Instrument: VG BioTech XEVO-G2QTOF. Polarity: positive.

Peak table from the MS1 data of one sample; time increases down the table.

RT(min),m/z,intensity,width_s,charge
10.50,301.211,1.3e2,2,-
10.50,149.930,1.4e2,5,-
10.51,223.991,3.1e2,3,-
10.51,148.061,2.3e2,3,-
10.51,171.146,1.5e2,2,-
10.51,158.963,1.4e2,3,-
10.51,186.981,4.0e2,6,-
10.51,147.075,1.4e2,3,-
10.51,182.961,2.8e2,12,-
10.51,156.991,2.3e2,6,-
10.51,284.909,2.2e2,2,-
10.51,112.515,1.9e2,2,-
10.51,101.070,1.7e2,3,-
10.52,91.503,2.6e2,5,-
10.52,147.931,1.6e2,5,-
10.53,112.518,3.7e2,5,-
10.53,141.984,2.6e2,10,-
10.53,223.985,3.3e2,3,-
10.53,224.986,1.5e2,3,-
10.53,163.039,3.8e2,5,-
10.53,255.233,2.3e2,2,-
10.53,102.128,1.4e2,1,-
10.54,147.936,1.3e2,2,-
10.54,130.049,2.7e2,4,-
10.54,140.991,1.6e2,3,-
10.54,284.263,1.6e2,5,-
10.54,224.167,1.6e2,2,-
10.54,147.928,1.4e2,7,-
10.54,267.263,1.2e2,1,-
10.55,148.060,1.8e2,3,-
10.55,284.913,2.2e2,2,-
10.55,149.022,1.7e2,1,-
10.55,153.126,1.5e2,2,-
10.56,279.241,1.3e2,2,-
10.56,199.170,1.3e2,3,-
10.56,224.163,2.0e2,1,-
10.56,142.122,1.7e2,2,-
10.57,223.994,2.4e2,2,-
10.57,188.957,2.1e2,8,-
10.57,101.071,1.4e2,3,-
10.57,449.113,1.4e2,1,-
10.58,163.038,3.5e2,4,-
10.58,281.246,1.6e2,6,-
10.58,147.932,1.4e2,4,-
10.58,140.994,2.0e2,1,-
10.58,90.510,2.9e2,1,-
10.58,114.016,1.3e2,2,-
10.59,101.068,2.0e2,1,-
10.59,149.929,1.8e2,3,-
10.60,186.987,2.0e2,3,-
10.63,91.500,1.7e2,3,-
10.63,104.108,1.3e2,3,-
10.64,224.165,4.0e2,5,-
10.64,102.032,1.6e2,3,-
10.64,110.019,1.4e2,2,-
10.64,267.268,2.5e2,7,-
10.64,142.988,1.3e2,7,-
10.65,223.988,3.8e2,8,-
10.65,284.912,3.0e2,8,-
10.65,91.504,2.7e2,1,-
10.65,140.994,2.0e2,2,-
10.65,255.229,1.7e2,3,-
10.65,224.991,1.3e2,1,-
10.66,156.990,2.1e2,1,-
10.66,186.979,3.0e2,6,-
10.66,132.531,1.7e2,1,-
10.66,176.093,1.5e2,4,-
10.67,185.987,1.3e2,2,-
10.67,190.962,1.5e2,1,-
10.67,182.964,1.4e2,2,-
10.67,186.983,3.8e2,4,-
10.67,142.991,1.2e2,6,-
10.68,142.121,3.0e2,1,-
10.68,110.022,2.2e2,1,-
10.68,112.522,1.7e2,1,-
10.68,178.990,1.4e2,1,-
10.68,85.076,1.3e2,3,-
10.69,156.994,1.8e2,1,-
10.69,190.958,1.4e2,2,-
10.69,149.928,1.3e2,3,-
10.69,104.105,1.3e2,2,-
10.69,160.985,1.2e2,2,-
10.69,91.502,2.2e2,1,-
10.69,223.993,1.7e2,2,-
10.69,176.953,1.6e2,2,-
10.71,227.200,1.4e2,2,-
10.71,149.933,1.4e2,1,-
10.71,156.990,3.3e2,6,-
10.71,225.170,1.4e2,1,-
10.72,267.272,2.4e2,4,-
10.72,286.904,1.8e2,6,-
10.72,132.530,1.9e2,1,-
10.72,186.982,4.0e2,1,-
10.72,91.504,3.0e2,4,-
10.72,147.934,1.5e2,3,-
10.72,174.955,1.3e2,1,-
10.72,354.410,1.2e2,1,-
10.73,171.148,1.9e2,1,-
10.73,99.513,1.5e2,1,-
10.73,143.959,1.5e2,3,-
10.73,165.985,1.4e2,3,-
10.74,142.123,2.1e2,3,-
10.74,190.958,2.1e2,2,-
10.74,141.981,2.7e2,8,-
10.74,284.917,2.4e2,6,-
10.74,149.933,2.0e2,1,-
10.74,171.152,1.3e2,1,-
10.75,284.904,2.8e2,1,-
10.75,223.989,3.4e2,5,-
10.76,190.955,1.5e2,5,-
10.76,131.530,1.7e2,2,-
10.76,114.018,1.4e2,6,-
10.76,165.983,1.3e2,3,-
10.77,101.073,1.9e2,4,-
10.80,607.250,3.0e2,2,-
10.80,148.061,1.3e2,3,-
10.80,607.264,1.5e2,4,-
10.80,173.131,1.4e2,2,-
10.81,186.977,1.3e2,4,-
10.81,265.248,1.3e2,4,-
10.82,279.228,1.6e2,5,-
10.83,363.308,1.5e2,5,-
10.85,239.238,1.5e2,2,-
10.85,236.138,1.4e2,2,-
10.85,321.211,1.7e2,2,-
10.85,510.430,1.2e2,3,-
10.86,199.167,1.9e2,1,-
10.86,415.279,1.7e2,3,-
10.86,658.504,1.6e2,3,-
10.86,141.981,1.4e2,3,-
10.86,635.413,2.7e2,2,-
10.86,163.038,1.8e2,5,-
10.86,213.219,1.6e2,2,-
10.86,213.184,1.4e2,2,-
10.87,265.243,2.0e2,4,-
10.87,553.432,1.8e2,4,-
10.88,445.117,2.1e2,3,-
10.88,702.548,1.2e2,8,-
10.89,153.125,4.1e2,7,-
10.89,465.377,3.2e2,5,-
10.89,421.354,2.6e2,4,-
10.89,383.258,1.8e2,2,-
10.89,767.484,1.7e2,7,-
10.89,466.418,1.6e2,6,-
10.89,422.355,1.4e2,6,-
10.89,526.427,3.4e2,9,-
10.89,279.094,3.0e2,2,-
10.89,263.240,2.5e2,2,-
10.89,109.101,1.9e2,18,-
10.89,90.504,1.6e2,7,-
10.89,137.132,1.4e2,14,-
10.90,411.218,2.9e2,6,-
10.90,377.316,2.4e2,6,-
10.90,635.401,2.2e2,6,-
10.90,511.269,1.6e2,8,-
10.90,112.520,1.4e2,7,-
10.90,378.324,1.2e2,5,-
10.91,265.253,3.2e2,15,-
10.91,279.161,2.6e2,7,-
10.91,373.258,2.6e2,6,-
10.91,195.121,1.8e2,13,-
10.91,335.196,1.8e2,6,-
10.91,355.278,1.6e2,6,-
10.91,247.247,1.6e2,6,-
10.91,518.362,1.5e2,9,-
10.91,97.099,1.5e2,6,-
10.91,256.231,1.2e2,2,-
10.92,123.116,2.8e2,7,-
10.92,241.217,2.4e2,8,-
10.92,213.187,1.8e2,6,-
10.92,614.491,1.6e2,11,-
10.95,635.418,3.9e2,6,1
10.95,599.415,3.4e2,5,-
10.95,317.209,3.1e2,7,-
10.95,399.249,3.0e2,6,-
10.95,269.248,2.8e2,4,-
10.95,679.445,2.5e2,7,-
10.95,295.223,2.3e2,4,-
10.95,293.209,2.2e2,6,-
10.95,327.253,1.9e2,5,-
10.95,254.152,1.9e2,8,-
10.95,233.152,1.8e2,5,-
10.95,237.217,1.7e2,8,-
10.95,124.083,1.7e2,6,-
10.95,279.156,1.5e2,16,-
10.95,151.151,1.3e2,4,-
10.95,239.152,1.3e2,8,-
10.95,127.112,1.2e2,7,-
10.96,482.409,3.8e2,9,-
10.96,226.185,3.1e2,7,-
10.96,381.238,2.9e2,9,-
10.96,391.283,2.8e2,21,-
10.96,616.405,2.5e2,5,1
10.96,111.116,2.1e2,9,-
10.96,114.093,1.4e2,10,-
10.96,199.208,1.3e2,5,-
10.96,163.112,1.3e2,8,-
10.96,811.529,1.2e2,4,-
10.97,200.166,1.9e2,7,-
10.97,197.121,1.7e2,6,-
